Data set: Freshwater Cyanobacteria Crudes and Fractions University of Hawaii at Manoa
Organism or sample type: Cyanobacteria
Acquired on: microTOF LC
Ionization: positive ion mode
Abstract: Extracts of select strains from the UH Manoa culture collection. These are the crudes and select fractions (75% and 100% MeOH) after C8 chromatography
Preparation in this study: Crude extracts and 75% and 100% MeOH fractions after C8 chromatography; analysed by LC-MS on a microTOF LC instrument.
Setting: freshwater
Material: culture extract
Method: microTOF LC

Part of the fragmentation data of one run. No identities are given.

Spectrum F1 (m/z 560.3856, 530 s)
strong (>30%): 560.3864
medium (5-30%): 557.4178 500.3702 455.3268 448.2636 413.2796 388.2384 367.2372 337.2317 295.1848 253.1362 236.1199 193.1209 177.0822

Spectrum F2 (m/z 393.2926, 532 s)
strong (>30%): 393.2921 149.0203
medium (5-30%): 150.0251
weak (<5%): 300.0295 281.1758 190.0539 167.0419 151.0362 150.1921 150.1206 149.1531 148.8980 129.0234 124.9718

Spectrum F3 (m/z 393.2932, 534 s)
strong (>30%): 393.2957 149.0184
medium (5-30%): 391.3838 391.2721 390.2541 328.1183 282.1730 281.1694 218.1884 150.0236 148.8973
weak (<5%): 279.1508 275.0548 221.2214

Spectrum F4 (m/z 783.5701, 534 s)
strong (>30%): 413.2617 393.2927 391.2774
medium (5-30%): 414.2650 394.2966 392.2777 301.1404
weak (<5%): 767.4771 613.4747 611.4570 415.2682 395.2977 302.1433 195.0014

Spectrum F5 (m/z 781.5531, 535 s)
strong (>30%): 413.2614 391.2766
medium (5-30%): 414.2655 393.2921 392.2816 301.1370
weak (<5%): 613.4654 611.4539 415.2673 394.2946 302.1437 279.1510

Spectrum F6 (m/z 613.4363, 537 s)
strong (>30%): 613.4361 319.2158
medium (5-30%): 611.4194 610.3992 571.3880 357.1969 335.2125 333.1957 321.2308 320.2249 318.2038 317.2122 255.0975 203.1464

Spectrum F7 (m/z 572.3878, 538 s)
strong (>30%): 572.3847
medium (5-30%): 512.3693 460.2630 248.1236
weak (<5%): 513.3719 461.2793 401.2464 400.2386 317.1649 289.1219 288.1235 266.1368 175.1095 174.1184

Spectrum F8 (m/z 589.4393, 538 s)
strong (>30%): 589.4370 333.2010
medium (5-30%): 587.4207 335.2150 334.1999 233.1145
weak (<5%): 586.4202 585.4092 533.9733 381.6632 331.1913 315.1884 313.2716 234.1134

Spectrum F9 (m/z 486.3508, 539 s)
strong (>30%): 486.3513
medium (5-30%): 375.2302 374.2265
weak (<5%): 484.3482 484.1422 483.3489 396.1317 389.3479 376.2157 342.2624 295.0923 262.1006 248.1034 231.1240

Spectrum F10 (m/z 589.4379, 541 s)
strong (>30%): 589.4360 587.4200 333.2009
medium (5-30%): 586.4301 585.9435 585.3989 335.2150 334.2139 331.1854 329.1815 319.2305 275.2018 272.2288 251.0844

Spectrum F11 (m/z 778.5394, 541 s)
strong (>30%): 778.5367
medium (5-30%): 611.4590 603.5026 602.5101
weak (<5%): 766.4824 765.4683 707.5342 644.5918 625.6130 613.4752 549.2233 500.3827 382.2737 280.2275

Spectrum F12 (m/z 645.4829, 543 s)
strong (>30%): 645.4850
medium (5-30%): 643.4648 642.4478
weak (<5%): 627.5437 603.3650 599.5192 587.4393 583.4120 443.2568 374.2302 364.1476 334.1940 224.0941 209.1043

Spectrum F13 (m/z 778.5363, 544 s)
strong (>30%): 778.5397 605.5006
medium (5-30%): 775.5688 774.9820 765.7413 609.4333 603.5154 602.5025 559.2630 514.4242 468.6951 351.2600 313.2000 236.1321

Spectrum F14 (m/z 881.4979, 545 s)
strong (>30%): 881.5016 879.4806 583.2484
medium (5-30%): 878.4755 877.4703 655.4652 625.2526 586.2527 584.2519 483.7882 343.2141 329.0299 301.2231 270.9874

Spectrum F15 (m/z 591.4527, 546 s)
strong (>30%): 591.4464 335.2159
medium (5-30%): 589.4317 479.2595 336.2215 333.1945 235.1277
weak (<5%): 588.4193 508.3257 480.2614 337.2240 318.2214 230.0348 213.0682

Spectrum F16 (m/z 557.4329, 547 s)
strong (>30%): 557.4338
medium (5-30%): 555.4009 510.3338 508.3261 230.0283
weak (<5%): 553.4142 509.3310 432.2803 308.0097 303.2068 255.1410 248.1536 231.1046 162.1189

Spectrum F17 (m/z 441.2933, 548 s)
strong (>30%): 441.2947
medium (5-30%): 315.1469
weak (<5%): 437.9848 432.5322 403.3197 380.3377 334.2434 316.1590 301.1789 271.1046 257.0997 246.1059 238.8828 215.0922

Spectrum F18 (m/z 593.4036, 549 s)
strong (>30%): 593.3960 591.3942
medium (5-30%): 590.4482 589.4381 533.3738 493.2330 336.2436 335.2251 315.1834
weak (<5%): 549.3279 534.3843 481.2793 477.3044 277.2263

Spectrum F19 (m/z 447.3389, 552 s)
strong (>30%): 447.3333
medium (5-30%): 445.3168 444.4474 444.2870 429.2770 403.2557 397.9863 391.2370 390.3549 388.2795 351.2242 321.2268 247.0302 149.0264

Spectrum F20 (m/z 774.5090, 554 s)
strong (>30%): 774.5091
medium (5-30%): 772.5134 771.5093 715.4967 714.4902 654.4578 589.5364 542.3466 352.1754 334.1654 289.1619 288.1605 277.1054 242.1529

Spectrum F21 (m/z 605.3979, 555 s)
strong (>30%): 605.3973
medium (5-30%): 603.4445 545.3774 493.2743 433.2500 225.0735
weak (<5%): 602.4388 494.2758 382.1672 381.1510 321.1315 244.0834 207.0671 197.0794

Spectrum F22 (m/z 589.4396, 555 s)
strong (>30%): 589.4365
medium (5-30%): 587.4547 586.4365 562.7508 531.3654 506.3240 336.2327 335.2144 334.2213 333.2005 317.2064 308.0993 294.2388 136.0609

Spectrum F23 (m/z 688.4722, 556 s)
strong (>30%): 688.4729
medium (5-30%): 686.4590 685.5675 632.4203 631.4193 628.4496 576.3379 517.3274 516.3250 308.1449 269.1041 251.0900 233.0789 205.0814

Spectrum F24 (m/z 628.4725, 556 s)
strong (>30%): 628.4639 626.8892 626.4240 625.4476 375.2079 335.2485 315.1887 300.2014 299.1438 281.1389 225.0746 207.0629 189.0570 161.0574

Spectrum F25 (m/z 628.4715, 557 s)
strong (>30%): 225.0765
medium (5-30%): 628.4764 626.4563 625.4425 607.2545 412.2661 375.2149 349.2200 337.1985 299.1562 264.1214 209.0951 207.0629 189.0581

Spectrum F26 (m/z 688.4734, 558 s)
strong (>30%): 688.4741
medium (5-30%): 686.4636 686.1094 685.4440 631.7505 628.4481 576.3318 572.3979 516.3188 326.1583 308.1525 290.1351 251.0900 233.0889

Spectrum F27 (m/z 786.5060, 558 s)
strong (>30%): 786.5069
medium (5-30%): 767.4835 727.5012 726.4804 615.3592 614.3641 613.4695 611.4590 595.4619 554.3337 347.1737 346.1626 272.1623 194.9985

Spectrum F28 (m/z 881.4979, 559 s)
strong (>30%): 881.4994 879.4814 583.2506
medium (5-30%): 878.5793 625.2601 623.2431 584.2458 329.0245 270.9823
weak (<5%): 879.9351 877.6411 657.5153 607.2501 298.1994

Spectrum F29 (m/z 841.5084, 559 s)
strong (>30%): 838.4792 837.4771 616.4930 615.4911 613.4874
medium (5-30%): 841.5128 839.4754 831.4978 617.4971 583.2589 581.2325 377.2617 362.1675 353.2609

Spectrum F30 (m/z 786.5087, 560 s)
strong (>30%): 786.5068
medium (5-30%): 784.4999 783.5216 767.4775 727.4917 726.4880 666.4536 613.4738 611.4501 554.3417 346.1667 282.1469 254.1462 195.0046

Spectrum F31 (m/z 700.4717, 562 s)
strong (>30%): 700.4703
medium (5-30%): 641.4527 640.4471 528.3251 416.1970 320.1483 274.1431 256.1289
weak (<5%): 589.3426 588.3424 529.3321 321.1520 293.1535 228.1373

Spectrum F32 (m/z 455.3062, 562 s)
strong (>30%): 455.3061 453.3500
medium (5-30%): 415.2614 413.3281 315.1471
weak (<5%): 453.1217 452.4028 452.2672 393.2570 381.3520 301.1347 287.1526 284.1252 247.1104

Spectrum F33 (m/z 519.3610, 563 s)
strong (>30%): 519.3588
medium (5-30%): 517.3808 408.2421 407.2343
weak (<5%): 517.0230 516.4579 478.3076 475.3011 432.8372 409.2340 337.1400 315.1208 295.1032 237.1421

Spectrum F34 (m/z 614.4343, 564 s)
strong (>30%): 614.4326
medium (5-30%): 503.3148 502.3127
weak (<5%): 612.4262 611.4385 610.4317 557.9974 557.4706 504.3108 390.1853 343.2065 333.2095 326.2701 261.0809

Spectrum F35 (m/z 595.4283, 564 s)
strong (>30%): 595.4371 593.4931 402.0277 336.2457 315.1946 310.3187 294.2364
medium (5-30%): 578.3881 551.4457 379.2138 364.0260 341.2203 340.1900 275.1923

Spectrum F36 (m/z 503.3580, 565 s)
strong (>30%): 503.3560 258.1830
medium (5-30%): 259.1851 246.1850
weak (<5%): 501.3836 501.2427 448.3049 447.2942 260.1880 248.1865 247.1853 242.1556 182.0807

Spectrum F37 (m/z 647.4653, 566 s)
strong (>30%): 647.4728
medium (5-30%): 645.4815 535.3091
weak (<5%): 548.5662 518.3240 517.3100 461.1493 423.1889 389.2725 353.1023 337.0697 335.2220 311.0603 192.0894

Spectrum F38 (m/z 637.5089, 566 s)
strong (>30%): 635.5421 635.4387 634.4705 565.2941 527.4385 513.4346 446.3086 355.1842 326.3080 323.2064 311.2852 269.2395 227.0524 204.1289

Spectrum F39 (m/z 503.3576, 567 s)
strong (>30%): 503.3578 258.1830
medium (5-30%): 259.1872 246.1808
weak (<5%): 501.3919 500.4262 480.2893 452.0504 447.2985 283.2556 260.2108 247.1834 245.9593 240.3037

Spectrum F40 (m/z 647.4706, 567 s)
strong (>30%): 647.4732 645.4672
medium (5-30%): 644.4933 643.4675 630.6455 609.2527 567.4568 552.9645 518.3864 402.2578 395.2314 335.2115 283.2556 280.1635

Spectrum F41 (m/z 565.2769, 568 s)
strong (>30%): 565.2742 313.1722
medium (5-30%): 563.2942 562.4010 558.8410 549.2831 484.2791 471.3427 418.3457 339.1867 338.3232 273.1805 240.1753 231.0950

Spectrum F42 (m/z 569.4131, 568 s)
strong (>30%): 569.4136 317.2068 313.1731
medium (5-30%): 566.2902 471.3314 318.2100 315.1896 314.1770 295.1601
weak (<5%): 567.3044 534.4448 511.5297 472.3380 296.1657

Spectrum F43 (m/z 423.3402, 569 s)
strong (>30%): 423.3380
medium (5-30%): 421.4415 403.2557 390.2541 359.2474 304.3623 252.2170
weak (<5%): 421.1536 383.8332 373.0695 315.1887 309.2640 295.0923 233.9723

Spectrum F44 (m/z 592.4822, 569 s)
strong (>30%): 589.4377 339.1885 335.1536 313.1718 299.1953
medium (5-30%): 590.4585 574.5007 472.3040 340.1861 313.2791 309.1855 302.2086 301.2100 249.1890

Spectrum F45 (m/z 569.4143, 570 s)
strong (>30%): 569.4158 317.2065 313.1747
medium (5-30%): 566.4039 445.4606 318.2094 315.1877 314.1942 312.2306 299.2130 296.1494 295.2346 295.1570 286.2459

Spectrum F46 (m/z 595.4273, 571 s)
strong (>30%): 595.4249 593.4407 591.3976 546.5972 503.4593 340.1913 339.1869 318.2059 317.2100 315.1887 313.1696 300.1888 299.1358 277.2157

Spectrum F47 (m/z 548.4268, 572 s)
strong (>30%): 548.4292
medium (5-30%): 546.8745 546.4054 545.4052 544.2599 531.3693 504.4181 447.2787 298.3386 270.2760 246.1893 235.1438 218.0472 80.0763

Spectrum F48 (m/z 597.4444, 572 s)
strong (>30%): 597.4437 317.2122
medium (5-30%): 595.4084 594.6090 485.4441 441.3264 360.1445 345.3355 319.1998 318.2206 294.0966 271.1046 238.0953 135.1108

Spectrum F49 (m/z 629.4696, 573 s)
strong (>30%): 629.4724
medium (5-30%): 627.4805 626.6588 626.4258 601.4918 545.3312 398.2292 373.2165 348.1606 343.1947 333.2419 315.1924 282.1944 193.1156

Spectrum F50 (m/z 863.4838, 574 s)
strong (>30%): 863.4855 583.2466
medium (5-30%): 861.4781 860.6188 859.5757 817.4772 607.2551 585.2451 584.2526 455.2659 337.1634 329.0233 301.2159 270.9834

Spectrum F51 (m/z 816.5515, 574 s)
strong (>30%): 816.5534 814.5358
medium (5-30%): 813.7381 813.5712 759.4891 756.5431 537.2470 535.2273 532.2807 379.1766 362.1554 323.1048 277.1050 242.1552

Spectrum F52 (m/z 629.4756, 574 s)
strong (>30%): 629.4730 627.4669
medium (5-30%): 627.6410 626.4695 542.4323 409.1753 374.2318 350.1498 345.2052 311.1390 310.2738 300.2835 268.1423 221.0413

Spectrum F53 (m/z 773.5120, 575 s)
strong (>30%): 773.5115
medium (5-30%): 517.2794 497.3068
weak (<5%): 771.5469 770.4917 769.6353 745.4857 677.7907 660.8540 531.2664 514.4006 499.3199 498.3022 194.9955

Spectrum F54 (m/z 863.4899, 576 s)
strong (>30%): 863.4868 583.2449
medium (5-30%): 861.4796 860.6076 759.5096 627.0328 607.2479 605.2457 584.2437 449.1816 329.0220 326.3080 325.2123 270.9813

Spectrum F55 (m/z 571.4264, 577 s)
strong (>30%): 571.4280 316.1884 315.1902
medium (5-30%): 525.4640 513.2787 317.2080
weak (<5%): 569.4520 553.3992 514.2872 473.3547 458.2245 318.1949 261.9778 246.1193

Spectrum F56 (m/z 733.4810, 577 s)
strong (>30%): 733.4803
medium (5-30%): 731.5248 730.5154 674.4631 673.4595 617.3884 562.3322 297.0908 279.0863 235.0938 233.0790
weak (<5%): 561.3354 251.0866 239.0876

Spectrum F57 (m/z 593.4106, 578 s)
strong (>30%): 338.1726 337.1725 301.2100
medium (5-30%): 593.4050 369.2746 316.1854 316.0608 315.1911 302.2163 285.0178 282.2726 275.2179 224.0654 223.0646

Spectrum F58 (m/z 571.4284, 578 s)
strong (>30%): 571.4276 315.1902
medium (5-30%): 316.1914 297.1811
weak (<5%): 569.4168 471.3308 317.1968 298.1860

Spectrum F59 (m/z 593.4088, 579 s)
strong (>30%): 593.4003 337.1712 301.2094
medium (5-30%): 591.4357 589.6956 338.1744 315.1880 302.2159 257.2062 229.1995 158.1982
weak (<5%): 590.5007 355.1776 317.1837

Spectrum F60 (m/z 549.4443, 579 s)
strong (>30%): 313.1760 293.2118
medium (5-30%): 547.4134 300.3387 298.3425 276.2044 275.1974 258.1946 257.1886 240.1712 229.1892 197.1315 165.0868 159.1136
